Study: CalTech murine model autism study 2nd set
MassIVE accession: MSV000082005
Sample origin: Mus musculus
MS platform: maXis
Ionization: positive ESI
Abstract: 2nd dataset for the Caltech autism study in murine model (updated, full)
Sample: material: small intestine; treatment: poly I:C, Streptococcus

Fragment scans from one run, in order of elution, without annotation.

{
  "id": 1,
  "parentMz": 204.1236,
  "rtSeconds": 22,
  "data": [[204.1263, 100], [85.0269, 24], [113.0190, 17], [131.0299, 14], [157.0385, 12], [163.9583, 11], [168.0190, 10], [129.1404, 10], [179.0110, 9], [144.1080, 9], [174.0152, 8], [188.0412, 8], [97.0301, 8], [162.9716, 8], [124.9969, 8], [186.1161, 7], [84.9329, 7], [143.1234, 7], [144.0638, 7], [145.0522, 7], [100.0208, 7], [102.0384, 7], [112.0224, 6], [157.0169, 6], [115.9732, 6], [158.0099, 5], [159.8814, 5], [146.0257, 4]]
}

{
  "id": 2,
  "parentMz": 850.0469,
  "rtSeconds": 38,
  "data": [[807.9967, 100], [809.0023, 13], [675.9913, 11], [319.9290, 10], [566.5059, 7], [333.9099, 6], [366.9915, 6], [396.3535, 6], [410.4494, 6], [543.9709, 6], [471.9221, 6], [559.1622, 6], [809.9949, 6], [563.9658, 6], [681.3551, 6], [813.0593, 6], [221.0124, 5], [601.0655, 5], [786.9908, 5], [645.9729, 5], [750.2155, 5], [289.8799, 5], [619.8380, 5], [655.9891, 5], [340.9000, 5], [554.0001, 5], [217.2647, 5], [372.8433, 5]]
}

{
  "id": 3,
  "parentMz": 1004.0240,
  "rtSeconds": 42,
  "data": [[943.9854, 100], [944.9926, 35], [943.9092, 18], [353.9381, 12], [943.7392, 12], [944.0640, 12], [87.1042, 11], [945.9908, 10], [972.3270, 10], [671.4693, 8], [608.7150, 8], [675.7085, 8], [745.0562, 7], [624.3545, 7], [944.9107, 7], [414.8131, 6], [460.3910, 6], [769.8256, 6], [820.9749, 6], [959.7018, 6], [950.2302, 6], [999.6867, 6], [501.9677, 5], [432.2496, 5], [863.9756, 5], [936.7574, 5], [921.9834, 5], [436.4077, 5]]
}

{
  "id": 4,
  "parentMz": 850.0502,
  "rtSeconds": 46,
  "data": [[808.0029, 100], [850.0384, 34], [675.9739, 17], [809.0108, 16], [428.4742, 11], [291.0830, 10], [525.9781, 10], [677.3140, 8], [431.9527, 8], [517.0322, 7], [647.9278, 7], [230.9297, 7], [255.9831, 7], [635.9501, 7], [823.6401, 7], [256.9666, 6], [480.0387, 6], [321.9112, 6], [620.0022, 6], [358.1090, 6], [505.9612, 6], [543.9658, 5], [387.9178, 5], [452.9456, 5], [655.9689, 5], [212.9184, 5], [472.9521, 5], [507.4547, 5]]
}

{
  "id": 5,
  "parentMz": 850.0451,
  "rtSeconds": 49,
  "data": [[808.0015, 100], [850.0534, 45], [809.0045, 33], [675.9837, 19], [694.0010, 10], [785.8109, 9], [807.8892, 8], [210.8576, 8], [202.9338, 7], [645.5137, 7], [695.9947, 6], [245.9333, 6], [317.9418, 6], [436.9495, 6], [753.4166, 6], [343.9359, 5], [585.0093, 5], [396.9411, 5], [848.1268, 5], [263.9987, 5], [269.0954, 5], [319.9241, 5], [451.9189, 5], [636.4055, 5], [788.0104, 5], [599.3189, 5], [813.2769, 5], [324.9390, 4]]
}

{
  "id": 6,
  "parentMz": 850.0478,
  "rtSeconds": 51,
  "data": [[808.0002, 100], [809.0059, 13], [850.0396, 12], [543.9633, 10], [675.9775, 9], [761.3297, 9], [359.9397, 9], [291.0737, 8], [609.4695, 8], [246.9227, 8], [159.0322, 7], [808.7383, 7], [125.9954, 6], [549.9530, 6], [601.4198, 6], [756.0270, 6], [233.9789, 6], [626.9597, 6], [629.3453, 6], [187.0619, 6], [245.9215, 6], [584.9813, 6], [327.0109, 6], [380.3868, 6], [276.9767, 5], [418.9207, 5], [453.9283, 5], [618.0466, 5]]
}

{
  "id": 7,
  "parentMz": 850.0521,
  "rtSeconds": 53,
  "data": [[808.0031, 100], [850.0560, 40], [809.0098, 17], [340.9203, 13], [675.9865, 12], [340.1794, 10], [359.9510, 10], [656.0096, 10], [291.0780, 9], [488.7646, 9], [173.0102, 7], [426.8336, 7], [501.3955, 7], [159.0296, 7], [320.9212, 7], [243.9383, 7], [460.9787, 7], [748.9495, 7], [808.9282, 7], [563.9417, 6], [807.1106, 6], [812.8704, 6], [200.9866, 6], [281.9614, 6], [451.9446, 6], [480.7835, 6], [481.0026, 6], [222.9482, 5]]
}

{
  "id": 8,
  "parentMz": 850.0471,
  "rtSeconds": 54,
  "data": [[807.9990, 100], [850.0463, 43], [675.9797, 12], [807.8953, 12], [514.7779, 10], [764.5372, 9], [359.9419, 7], [536.7712, 7], [149.9514, 6], [259.9542, 6], [523.9495, 6], [381.3880, 6], [689.8716, 6], [578.4476, 6], [742.8087, 6], [340.9141, 5], [254.9737, 5], [291.0623, 5], [490.8776, 5], [695.9801, 5], [812.0594, 5], [404.3318, 5], [595.0224, 5], [245.9335, 4], [346.9104, 4], [807.7850, 4], [808.9987, 4], [243.9439, 4]]
}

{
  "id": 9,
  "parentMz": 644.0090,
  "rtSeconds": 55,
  "data": [[644.0122, 100], [363.9255, 12], [541.9161, 11], [466.1729, 10], [524.8201, 10], [479.7449, 9], [516.3918, 9], [527.0256, 8], [488.8533, 8], [258.0871, 8], [385.2200, 8], [353.9305, 6], [550.8592, 6], [552.9538, 6], [597.9891, 6], [423.0244, 5], [460.7690, 4]]
}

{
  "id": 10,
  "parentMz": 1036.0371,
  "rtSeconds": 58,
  "data": [[943.9805, 100], [922.0123, 36], [115.0339, 30], [572.5204, 19], [675.8661, 13], [466.5666, 13], [923.0930, 13], [527.0226, 13], [507.4958, 12], [944.3973, 11], [944.9971, 11], [526.4719, 11], [559.4791, 11], [921.9301, 11], [944.4845, 11], [946.0226, 11], [226.9932, 10], [591.8563, 10], [451.9174, 9], [942.9861, 9], [945.9740, 9], [946.1686, 9], [1013.9457, 9], [420.7920, 9], [658.6844, 9], [748.7124, 9], [453.9419, 8], [714.3278, 8]]
}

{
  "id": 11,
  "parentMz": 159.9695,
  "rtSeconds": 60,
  "data": [[159.9682, 100], [97.9677, 28], [113.9681, 23], [141.9588, 21], [136.9531, 16], [112.0334, 12], [131.9795, 11], [131.0009, 10], [100.9307, 9], [116.9652, 9], [118.9400, 9], [74.9513, 8], [84.0820, 8], [142.9582, 8], [145.9380, 5]]
}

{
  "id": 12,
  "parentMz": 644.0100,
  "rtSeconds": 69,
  "data": [[644.0132, 100], [420.4106, 13], [383.7486, 13], [367.9458, 12], [552.8664, 11], [582.4442, 10], [464.3043, 10], [526.3719, 10], [528.9940, 9], [476.9846, 8], [550.6371, 8], [540.8320, 8], [281.1031, 8], [296.8713, 8], [496.3844, 7], [457.1544, 7], [553.1472, 6], [642.1569, 6], [464.8594, 6], [555.0234, 5], [557.4207, 5]]
}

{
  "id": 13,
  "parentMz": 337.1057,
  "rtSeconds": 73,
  "data": [[337.1030, 100], [135.0055, 13], [303.3769, 11], [198.9892, 9], [263.9677, 8], [204.9778, 8], [335.2174, 8], [223.0432, 8], [277.2304, 8], [149.0052, 7], [209.9756, 7], [244.9457, 7], [319.1886, 7], [270.2505, 6], [311.1933, 6], [169.0242, 6], [318.2139, 6], [318.8227, 5], [318.6615, 4]]
}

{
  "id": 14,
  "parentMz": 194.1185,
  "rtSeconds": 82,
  "data": [[194.1200, 100], [135.0435, 40], [165.9861, 14], [182.9585, 10], [129.0201, 10], [182.9980, 10], [86.0977, 9], [172.9778, 9], [133.0874, 9], [174.9908, 9], [153.0526, 9], [84.0808, 8], [164.9464, 8], [186.0284, 8], [166.9849, 7], [88.9668, 6], [134.9710, 6], [162.9653, 6], [168.9481, 6], [170.9420, 6], [84.9616, 6], [146.9782, 6], [147.0006, 6], [176.8847, 6], [190.9855, 6], [170.9739, 5]]
}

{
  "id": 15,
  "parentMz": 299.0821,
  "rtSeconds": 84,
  "data": [[136.0620, 100], [221.0546, 50], [137.0648, 38], [280.1317, 27], [186.0877, 22], [169.0654, 17], [99.0536, 15], [85.1025, 13], [162.0962, 13], [271.1733, 12], [282.1738, 12], [231.9475, 11], [125.9765, 11], [211.0336, 11], [244.1306, 10], [265.9849, 10], [159.0806, 10], [150.0985, 8], [124.0827, 8], [170.0793, 8], [180.0342, 8], [297.2480, 8], [121.9662, 7], [136.0058, 7], [160.0876, 7], [257.2401, 7], [135.9463, 7], [235.0974, 7]]
}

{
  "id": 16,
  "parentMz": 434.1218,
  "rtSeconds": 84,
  "data": [[152.0582, 100], [179.0463, 86], [127.0360, 77], [136.0615, 77], [142.0363, 77], [407.0544, 71], [308.0870, 66], [327.2170, 63], [359.0962, 62], [427.1710, 62], [398.3797, 58], [411.0186, 57], [431.2376, 57], [395.1068, 55], [212.1328, 51], [215.1399, 49], [272.8592, 49], [314.9824, 49], [368.2043, 49], [392.9308, 49], [162.0231, 46], [275.0223, 46], [308.1171, 46], [309.9891, 46], [197.0657, 45], [236.9663, 45], [233.0529, 43], [385.9444, 43]]
}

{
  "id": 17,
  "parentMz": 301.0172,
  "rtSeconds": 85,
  "data": [[221.0590, 100], [185.0860, 18], [301.0180, 17], [136.0619, 10], [223.0529, 7], [184.0706, 6], [222.0618, 6], [299.1255, 6], [186.0927, 6], [204.0293, 6], [221.0244, 6], [290.1126, 6], [233.7490, 5], [173.0499, 5], [286.0576, 5], [108.0694, 5], [194.0766, 4], [200.2367, 4], [283.2672, 4], [129.1018, 4], [99.0433, 4], [102.0547, 4], [212.1030, 4], [272.1760, 4], [299.0945, 4], [176.0444, 4], [207.0404, 4], [280.9544, 4]]
}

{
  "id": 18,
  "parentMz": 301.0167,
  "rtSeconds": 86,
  "data": [[221.0607, 100], [186.0896, 44], [301.0156, 29], [185.0802, 21], [223.0569, 17], [222.0586, 10], [184.0751, 9], [186.0632, 7], [109.0815, 7], [127.0372, 6], [143.0788, 6], [177.0219, 5], [205.0351, 5], [219.0333, 5], [148.0554, 5], [187.0956, 5], [238.9205, 5], [85.0653, 4], [136.0632, 4], [129.0999, 4], [182.9855, 4], [142.0577, 4], [240.0376, 4], [197.1017, 4], [231.0899, 4], [220.0488, 4], [274.8807, 3], [168.0637, 3]]
}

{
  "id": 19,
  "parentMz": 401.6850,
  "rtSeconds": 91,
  "data": [[392.6764, 100], [393.1722, 86], [213.0892, 78], [321.1715, 56], [185.0917, 50], [282.1121, 45], [401.6826, 36], [335.1625, 32], [86.0951, 31], [393.6798, 31], [235.0971, 31], [134.0423, 29], [394.1891, 22], [326.1783, 18], [349.1446, 18], [266.0830, 18], [392.1802, 17], [183.1516, 16], [304.1436, 16], [184.1549, 15], [262.7345, 15], [211.1474, 14], [193.1386, 13], [217.0807, 13], [295.1194, 13], [328.9781, 12], [323.9992, 12], [399.7288, 12]]
}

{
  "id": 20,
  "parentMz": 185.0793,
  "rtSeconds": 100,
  "data": [[185.0799, 100], [171.0387, 13], [117.9767, 10], [142.9596, 10], [128.0665, 8], [177.9779, 7], [113.9623, 7], [163.9416, 7], [118.9746, 6], [131.9760, 6], [140.0435, 6], [142.1670, 6], [159.9703, 6], [123.1184, 5], [179.9842, 5], [173.1236, 5], [181.0136, 5], [132.9771, 5], [114.9638, 4], [158.9747, 4], [127.0900, 4], [157.9572, 4], [149.0127, 4]]
}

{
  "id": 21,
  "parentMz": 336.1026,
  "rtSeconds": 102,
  "data": [[336.1017, 100], [189.0323, 84], [190.0329, 72], [148.0748, 59], [174.0793, 34], [203.0471, 27], [191.0354, 21], [334.3942, 16], [233.0664, 14], [334.1456, 14], [156.0586, 13], [187.0917, 13], [134.0600, 12], [195.0602, 12], [157.0527, 11], [146.0202, 11], [333.9660, 10], [191.0026, 10], [153.8743, 9], [173.0276, 9], [246.9202, 9], [316.0342, 9], [171.0152, 9], [308.1049, 9], [100.0225, 8], [144.9746, 8], [198.9869, 8], [306.0941, 8]]
}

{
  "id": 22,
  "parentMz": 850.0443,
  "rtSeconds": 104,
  "data": [[808.0012, 100], [809.0035, 34], [850.0544, 17], [411.9431, 15], [675.9819, 13], [246.9214, 11], [807.9167, 11], [384.1270, 10], [544.9821, 10], [676.9750, 10], [583.9700, 9], [207.0669, 8], [451.9949, 8], [810.0210, 8], [385.9487, 8], [474.8937, 8], [236.9546, 7], [271.9563, 7], [171.1250, 7], [580.8834, 7], [590.0441, 7], [180.1153, 7], [561.2461, 7], [240.0018, 7], [292.9832, 6], [791.3810, 6], [830.4290, 6], [472.1011, 6]]
}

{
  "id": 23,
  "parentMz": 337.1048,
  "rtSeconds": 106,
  "data": [[337.1042, 100], [185.9747, 13], [244.9399, 11], [245.0797, 11], [132.0156, 10], [288.9475, 10], [160.9493, 10], [158.9674, 9], [175.1233, 9], [263.0102, 9], [294.8591, 9], [335.1566, 8], [213.9829, 8], [290.0296, 8], [237.9585, 7], [281.0172, 7], [314.1523, 7], [155.0856, 7], [335.2244, 7], [221.1419, 6], [185.1083, 6], [246.8744, 6], [254.1282, 6], [226.9751, 5], [320.0746, 5], [252.9231, 5], [255.0247, 5], [114.0498, 4]]
}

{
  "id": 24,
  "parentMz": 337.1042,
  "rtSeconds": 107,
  "data": [[337.1075, 100], [131.0048, 16], [281.0181, 11], [144.0660, 11], [306.7656, 10], [198.0966, 9], [229.0679, 9], [310.0887, 9], [144.1025, 8], [167.0699, 8], [253.9693, 8], [210.0242, 8], [261.9913, 8], [275.0741, 8], [240.0341, 8], [271.1224, 8], [300.0826, 7], [239.0425, 7], [197.9530, 7], [239.0199, 7], [120.0758, 6], [187.0383, 6], [223.0638, 6], [289.1193, 6], [150.9809, 6], [211.0935, 6], [272.1401, 6], [310.9391, 6]]
}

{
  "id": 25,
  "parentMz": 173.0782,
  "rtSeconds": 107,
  "data": [[173.0777, 100], [150.0172, 36], [149.9378, 14], [84.9588, 13], [167.8898, 12], [88.0129, 11], [168.9508, 11], [74.9328, 10], [149.0223, 10], [83.9300, 9], [148.9758, 7], [133.9271, 6], [105.0045, 6]]
}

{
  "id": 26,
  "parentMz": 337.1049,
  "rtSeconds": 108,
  "data": [[337.1053, 100], [302.1956, 19], [263.0062, 15], [218.9893, 13], [234.0211, 11], [296.1716, 11], [317.1177, 11], [257.0038, 10], [308.3665, 10], [280.9437, 9], [293.9045, 9], [319.2870, 9], [322.2207, 9], [186.0859, 8], [148.0455, 8], [190.0784, 8], [191.9449, 8], [134.0452, 8], [205.1000, 8], [335.1562, 8], [195.1469, 7], [305.0489, 7], [283.1153, 7], [120.0811, 7], [283.9442, 6], [319.0273, 6], [331.2170, 6], [269.0977, 5]]
}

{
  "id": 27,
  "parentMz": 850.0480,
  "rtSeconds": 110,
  "data": [[808.0039, 100], [850.0400, 44], [809.0131, 20], [675.9799, 13], [681.6200, 10], [245.9399, 9], [583.9550, 9], [192.0808, 8], [334.1475, 8], [730.7827, 8], [427.3146, 8], [494.8177, 8], [612.1037, 7], [699.0441, 7], [589.9277, 7], [234.9600, 7], [364.9883, 7], [543.0167, 7], [581.0110, 7], [273.1307, 6], [563.9757, 6], [647.0007, 6], [696.7753, 6], [721.4342, 6], [164.9525, 6], [368.9869, 6], [572.8196, 6], [741.7515, 6]]
}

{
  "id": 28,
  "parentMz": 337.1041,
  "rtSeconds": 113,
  "data": [[337.1074, 100], [335.1470, 12], [212.9319, 11], [257.9422, 9], [151.0382, 9], [233.0458, 8], [292.8811, 8], [85.0337, 7], [206.1010, 7], [335.1768, 7], [158.9776, 7], [322.1401, 7], [154.9072, 6], [160.1123, 6], [235.0694, 6], [334.2202, 6], [143.0769, 6], [232.0393, 6], [210.0337, 5], [214.0575, 5], [335.3047, 5], [147.0626, 4], [317.9724, 4], [146.9015, 3]]
}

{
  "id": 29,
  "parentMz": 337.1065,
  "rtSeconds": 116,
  "data": [[337.1036, 100], [244.9697, 13], [224.9436, 9], [247.9852, 9], [209.9788, 9], [214.0571, 8], [328.3877, 8], [149.0570, 8], [86.0959, 7], [210.1125, 7], [217.0086, 7], [146.0687, 6], [329.2083, 6], [135.9981, 6], [153.1008, 6], [216.0569, 6], [265.9491, 6], [203.0268, 5], [305.0042, 5], [258.9359, 5], [194.9815, 5], [306.9575, 5], [199.1859, 5], [257.0410, 4], [335.2302, 4], [305.0530, 4]]
}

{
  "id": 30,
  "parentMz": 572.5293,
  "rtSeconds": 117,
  "data": [[526.5034, 100], [481.4760, 18], [167.0234, 16], [460.2570, 16], [526.7470, 16], [527.5604, 14], [548.0276, 14], [191.0668, 14], [482.3985, 14], [498.9722, 13], [98.0624, 13], [184.9470, 13], [397.0607, 13], [397.1609, 13], [478.1766, 13], [101.0382, 12], [300.9174, 12], [339.9061, 12], [395.4470, 12], [430.8080, 12], [454.9372, 12], [547.0204, 12], [263.8983, 12], [290.1394, 11], [178.0466, 11], [422.1637, 11], [209.9514, 10], [268.9503, 10]]
}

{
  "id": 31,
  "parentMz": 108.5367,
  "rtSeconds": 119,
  "data": [[87.0046, 100], [96.0038, 27], [77.9993, 22]]
}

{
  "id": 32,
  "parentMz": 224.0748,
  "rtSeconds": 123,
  "data": [[224.0763, 100], [120.0782, 18], [177.9492, 14], [88.9122, 10], [160.9553, 9], [135.0120, 9], [141.9440, 8], [159.9706, 8], [202.9962, 8], [195.0179, 7], [200.9973, 7], [149.0142, 7], [129.0706, 6], [131.0033, 6], [173.0172, 6], [220.1168, 6], [144.0858, 6], [164.9832, 6], [199.9523, 6], [152.9416, 5], [186.8624, 5], [161.0689, 4], [182.9514, 4]]
}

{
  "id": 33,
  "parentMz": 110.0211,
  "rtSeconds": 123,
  "data": [[87.0043, 100], [96.0096, 88], [99.0201, 13], [108.0153, 12], [97.0288, 11], [96.0436, 9], [95.0108, 9], [97.0109, 7], [77.9989, 6], [95.8894, 6]]
}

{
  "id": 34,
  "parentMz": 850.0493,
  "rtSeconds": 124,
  "data": [[807.9938, 100], [850.0502, 55], [675.9846, 25], [453.3598, 16], [175.9912, 15], [675.9191, 13], [154.0754, 12], [600.5131, 12], [234.9740, 11], [392.8883, 11], [581.9282, 11], [245.9320, 11], [581.4567, 11], [243.9374, 11], [529.5161, 11], [598.8097, 11], [549.2697, 10], [558.6707, 10], [561.2701, 10], [776.0396, 10], [808.9960, 10], [848.3925, 10], [672.5159, 9], [711.3896, 9], [726.7256, 9], [810.0212, 9], [295.9366, 9], [357.9999, 9]]
}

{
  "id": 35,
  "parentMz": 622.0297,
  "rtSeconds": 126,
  "data": [[622.0331, 100], [540.0080, 6], [287.9415, 4], [393.9750, 4], [421.0954, 4], [246.9030, 3], [327.9700, 3], [228.9138, 3], [495.5002, 3], [475.9700, 3], [619.2228, 3], [461.1306, 3], [84.0816, 2], [619.9089, 2], [267.9339, 2], [351.9653, 2], [478.0125, 2], [576.1991, 2], [204.9831, 2], [486.1187, 2], [573.5037, 2], [436.8566, 2], [329.9525, 2], [526.5429, 2], [116.0651, 2], [247.9328, 2], [388.0745, 2], [432.4469, 2]]
}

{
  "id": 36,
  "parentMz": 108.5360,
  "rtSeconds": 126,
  "data": [[98.5122, 100], [97.5122, 20], [87.0039, 18], [87.5042, 11], [105.0155, 11], [97.2841, 11], [98.4739, 10], [98.4884, 9], [96.0086, 8]]
}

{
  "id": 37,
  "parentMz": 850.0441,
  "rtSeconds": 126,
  "data": [[808.0000, 100], [809.0113, 18], [810.0091, 16], [807.9101, 15], [661.3564, 11], [668.9197, 10], [464.8917, 10], [540.1437, 10], [539.9094, 9], [332.2134, 8], [226.1109, 8], [431.9510, 8], [236.9614, 7], [248.9253, 7], [695.8820, 7], [810.2256, 7], [220.9793, 7], [181.1076, 7], [321.9718, 7], [427.9638, 7], [605.9758, 7], [846.1786, 7], [444.6769, 6], [587.8995, 6], [84.0760, 6], [245.9343, 6], [807.0854, 6], [173.0966, 6]]
}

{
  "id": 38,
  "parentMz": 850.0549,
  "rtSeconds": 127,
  "data": [[808.0046, 100], [850.0445, 39], [809.0037, 23], [675.9805, 18], [212.9655, 13], [580.8080, 12], [807.8723, 12], [759.0270, 11], [184.8411, 10], [772.0673, 10], [220.1561, 9], [429.9589, 9], [549.1749, 8], [666.2964, 8], [675.0390, 8], [201.1191, 8], [501.2328, 8], [587.8793, 8], [255.0000, 8], [296.1235, 8], [319.9524, 8], [348.9687, 8], [848.3871, 8], [301.0999, 7], [335.9838, 7], [742.6299, 7], [175.9946, 7], [299.9026, 7]]
}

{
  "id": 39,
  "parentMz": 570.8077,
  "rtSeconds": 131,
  "data": [[570.8085, 100], [526.5104, 53], [129.1025, 47], [213.0862, 18], [84.0770, 14], [240.1359, 14], [527.0201, 14], [215.1412, 12], [275.2045, 11], [547.0569, 11], [244.1289, 11], [226.1156, 10], [301.7288, 10], [118.0912, 10], [313.1502, 10], [355.1803, 9], [487.2283, 9], [567.5648, 9], [219.0786, 9], [541.9319, 8], [437.2763, 8], [501.2399, 8], [526.0782, 8], [565.7029, 8], [567.7834, 8], [86.0951, 8], [566.0512, 8], [231.1354, 7]]
}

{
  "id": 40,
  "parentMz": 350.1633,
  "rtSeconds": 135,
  "data": [[350.1627, 100], [132.0118, 25], [154.1226, 16], [203.1906, 13], [212.1127, 12], [230.1145, 12], [288.1318, 10], [122.0323, 9], [217.9875, 9], [292.9698, 9], [96.0521, 9], [151.0115, 8], [292.9303, 8], [304.1575, 8], [228.9679, 8], [298.9724, 8], [138.0620, 7], [168.1187, 7], [176.0382, 7], [186.1269, 7], [133.0059, 7], [212.9492, 7], [231.1284, 7], [258.1140, 7], [143.1138, 6], [256.9634, 6], [260.1099, 6], [137.1299, 6]]
}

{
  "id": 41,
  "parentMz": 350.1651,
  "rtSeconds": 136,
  "data": [[350.1628, 100], [258.1184, 22], [212.1129, 10], [93.0581, 8], [258.9206, 8], [333.0795, 8], [196.0174, 8], [246.9967, 7], [293.2094, 7], [252.0797, 7], [135.0789, 7], [184.1167, 7], [305.0564, 7], [294.0307, 6], [315.0330, 6], [348.1628, 6], [252.1116, 6], [174.0980, 6], [216.9140, 6], [259.0467, 6], [137.0933, 5], [146.0588, 5], [302.9081, 5], [334.1103, 5], [81.0685, 5], [86.0860, 5], [163.0216, 5], [199.9539, 5]]
}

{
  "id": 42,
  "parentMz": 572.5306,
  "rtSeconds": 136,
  "data": [[526.5077, 100], [527.0060, 21], [149.0177, 14], [131.0024, 13], [244.0769, 11], [569.4664, 10], [262.9745, 10], [418.0118, 10], [569.5455, 9], [155.0883, 9], [167.0182, 9], [400.2556, 9], [508.5265, 9], [542.2658, 9], [569.7202, 9], [202.9985, 8], [279.1128, 8], [296.9048, 8], [371.1748, 8], [432.1215, 8], [519.4796, 8], [331.9394, 8], [252.9308, 7], [505.9356, 7], [569.8013, 7], [379.9167, 7], [381.7874, 7], [558.2210, 7]]
}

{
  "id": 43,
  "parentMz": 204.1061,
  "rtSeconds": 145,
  "data": [[204.1080, 100], [187.0774, 34], [189.0046, 11], [169.1145, 10], [189.0851, 10], [160.0484, 8], [147.0308, 7], [172.0264, 7], [162.9979, 7], [181.0102, 7], [156.9436, 6], [158.0067, 6], [188.0771, 5]]
}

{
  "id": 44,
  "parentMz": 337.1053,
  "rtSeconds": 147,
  "data": [[337.1073, 100], [191.0847, 14], [132.9548, 12], [262.9999, 11], [247.9162, 10], [267.0780, 10], [87.0993, 9], [284.1862, 9], [247.0242, 8], [285.1779, 8], [331.0705, 8], [226.0454, 8], [226.8879, 8], [98.9875, 8], [167.0187, 8], [195.0787, 7], [189.0737, 7], [265.0572, 7], [270.0165, 7], [272.9771, 7], [317.1127, 7], [318.0753, 7], [318.8405, 7], [86.0967, 6], [213.0853, 6], [295.9711, 6], [298.1402, 6], [335.1953, 6]]
}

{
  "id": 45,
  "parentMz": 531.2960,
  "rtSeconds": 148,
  "data": [[531.2916, 100], [245.0945, 20], [104.0543, 17], [86.0949, 14], [449.9826, 14], [409.2565, 12], [391.0424, 12], [446.4881, 11], [378.2410, 10], [331.2060, 10], [84.0427, 10], [521.2619, 10], [400.9637, 9], [129.1097, 9], [524.0320, 9], [138.9215, 9], [394.0947, 9], [340.6814, 8], [528.3611, 8], [183.1090, 8], [242.8530, 8], [395.1906, 8], [501.0221, 8], [286.1876, 8], [448.0453, 8], [221.1048, 7], [267.1729, 7], [310.0287, 7]]
}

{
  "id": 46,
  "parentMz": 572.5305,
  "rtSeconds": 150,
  "data": [[526.5085, 100], [569.3152, 84], [570.3291, 39], [535.5104, 23], [526.9734, 21], [423.2027, 19], [527.9979, 18], [570.2693, 18], [414.4185, 18], [173.0981, 17], [527.0031, 17], [570.6517, 17], [131.0027, 14], [249.1393, 14], [353.1102, 13], [404.4834, 13], [259.0972, 12], [372.2440, 12], [453.8238, 12], [526.2681, 12], [567.0222, 12], [569.7487, 12], [478.0650, 12], [542.2234, 12], [558.2904, 12], [155.0795, 11], [436.7477, 11], [526.4395, 11]]
}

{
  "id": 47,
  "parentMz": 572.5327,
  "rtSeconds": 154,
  "data": [[526.5056, 100], [527.0113, 24], [569.7969, 20], [131.0025, 19], [570.2504, 19], [136.0702, 18], [368.9109, 15], [556.2885, 15], [464.9333, 15], [526.8113, 14], [102.0567, 14], [356.1252, 14], [405.9420, 14], [215.1429, 13], [247.9402, 13], [306.2118, 13], [462.7570, 13], [192.0411, 12], [387.0559, 12], [417.0154, 12], [458.0042, 12], [355.9975, 12], [512.1503, 12], [558.2692, 11], [178.1388, 11], [185.0376, 11], [445.3330, 11], [568.5221, 11]]
}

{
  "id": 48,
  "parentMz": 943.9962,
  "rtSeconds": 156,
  "data": [[943.9911, 100], [942.4803, 20], [940.0025, 20], [833.9776, 18], [764.8796, 18], [482.9613, 15], [892.9747, 14], [689.9904, 14], [168.0668, 13], [683.2904, 13], [704.8466, 13], [908.8387, 13], [413.0047, 12], [607.2908, 12], [651.7901, 12], [693.6170, 12], [461.0398, 12], [664.5092, 12], [757.5598, 12], [906.9615, 12], [942.3504, 11], [942.4108, 11], [603.9026, 10], [327.1422, 10], [526.5320, 10], [709.7943, 10], [725.7175, 10], [788.2116, 10]]
}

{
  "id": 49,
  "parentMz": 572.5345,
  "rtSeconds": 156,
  "data": [[526.5067, 100], [515.4954, 19], [527.0130, 19], [301.1418, 14], [535.5076, 12], [233.1904, 12], [549.7479, 12], [149.0114, 12], [226.1471, 12], [514.3149, 12], [543.5158, 12], [417.0198, 11], [547.0218, 11], [400.9680, 10], [150.9840, 10], [476.8206, 10], [176.0908, 10], [479.9086, 10], [530.9582, 10], [534.8774, 10], [540.0137, 9], [535.2231, 9], [339.9771, 9], [424.4177, 9], [102.0508, 8], [283.9186, 8], [360.1934, 8], [385.0403, 8]]
}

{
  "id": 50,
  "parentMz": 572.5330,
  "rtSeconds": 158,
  "data": [[526.5057, 100], [527.0172, 33], [319.9306, 25], [567.8244, 22], [529.2021, 19], [501.4969, 18], [569.3223, 16], [241.0764, 14], [87.0577, 14], [407.2511, 14], [525.9093, 14], [439.9583, 13], [379.2214, 13], [483.1054, 13], [565.9705, 13], [432.1623, 12], [130.9896, 12], [335.1681, 12], [237.0981, 12], [320.9436, 12], [379.6692, 12], [228.0396, 11], [320.0092, 11], [341.9385, 11], [468.0610, 11], [560.7858, 11], [110.0739, 11], [348.0699, 11]]
}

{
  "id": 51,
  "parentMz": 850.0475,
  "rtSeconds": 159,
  "data": [[807.9958, 100], [808.9962, 24], [850.0591, 23], [675.9792, 14], [185.0806, 9], [797.8954, 9], [846.8564, 8], [738.4180, 7], [246.9117, 7], [346.9790, 7], [740.2029, 7], [248.9109, 7], [288.0011, 7], [301.9480, 7], [359.9276, 7], [586.2471, 7], [645.1250, 7], [292.0708, 6], [316.1625, 6], [730.7814, 6], [848.4388, 6], [543.9473, 6], [162.0290, 6], [195.1430, 6], [236.9612, 6], [365.9728, 6], [558.3745, 6], [473.9489, 6]]
}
